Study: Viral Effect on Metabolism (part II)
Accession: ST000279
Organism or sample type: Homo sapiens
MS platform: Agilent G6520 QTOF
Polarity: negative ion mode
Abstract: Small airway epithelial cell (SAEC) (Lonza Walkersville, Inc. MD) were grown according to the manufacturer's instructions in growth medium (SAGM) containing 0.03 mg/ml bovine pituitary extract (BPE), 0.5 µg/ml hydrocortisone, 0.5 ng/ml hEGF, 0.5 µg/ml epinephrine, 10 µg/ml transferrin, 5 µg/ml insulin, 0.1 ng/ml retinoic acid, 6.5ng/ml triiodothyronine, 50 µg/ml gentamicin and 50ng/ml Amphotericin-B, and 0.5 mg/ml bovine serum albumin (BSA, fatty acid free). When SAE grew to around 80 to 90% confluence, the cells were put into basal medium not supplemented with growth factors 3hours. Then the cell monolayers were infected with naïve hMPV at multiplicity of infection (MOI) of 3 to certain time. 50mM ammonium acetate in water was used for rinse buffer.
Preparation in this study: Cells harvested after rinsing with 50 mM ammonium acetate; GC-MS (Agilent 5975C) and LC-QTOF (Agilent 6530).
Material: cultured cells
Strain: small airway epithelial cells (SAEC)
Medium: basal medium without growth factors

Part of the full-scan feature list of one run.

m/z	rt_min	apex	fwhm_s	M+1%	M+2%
575.288	27.54	1.4e3	16	-	-
263.043	27.56	2.5e3	50	-	-
274.060	27.56	2.2e3	9	-	-
415.267	27.56	1.7e3	36	-	-
287.100	27.56	1.6e3	16	-	-
429.266	27.56	1.5e3	31	-	-
583.346	27.58	2.6e3	73	-	-
504.239	27.58	1.5e3	19	-	-
341.031	27.58	1.4e3	27	-	-
349.190	27.58	1.3e3	27	-	-
132.015	27.59	2.0e3	86	-	-
138.941	27.59	1.7e3	201	-	-
287.105	27.59	1.6e3	6	-	-
289.122	27.59	1.6e3	9	-	-
491.302	27.59	1.5e3	6	-	-
268.156	27.61	1.6e3	54	-	-
157.034	27.61	1.6e3	211	-	-
267.038	27.61	1.5e3	94	-	-
270.940	27.61	1.3e3	24	-	-
301.237	27.61	1.3e3	30	-	-
293.894	27.61	1.2e3	29	-	-
529.286	27.61	1.2e3	37	-	-
477.318	27.64	2.0e3	53	-	-
392.239	27.64	1.7e3	78	-	-
210.976	27.64	1.5e3	52	-	-
491.293	27.64	1.4e3	5	-	-
315.249	27.64	1.4e3	12	-	-
474.281	27.66	2.0e3	68	-	-
327.017	27.66	2.0e3	42	-	-
377.193	27.66	1.9e3	94	-	-
537.334	27.66	1.6e3	22	-	-
555.202	27.66	1.3e3	15	-	-
295.181	27.68	1.8e3	30	-	-
574.311	27.68	1.6e3	39	-	-
295.070	27.68	1.3e3	24	-	-
617.357	27.68	1.2e3	24	-	-
623.363	27.69	1.6e3	13	-	-
191.024	27.69	1.5e3	66	-	-
441.111	27.69	1.3e3	28	-	-
503.296	27.69	1.3e3	42	-	-
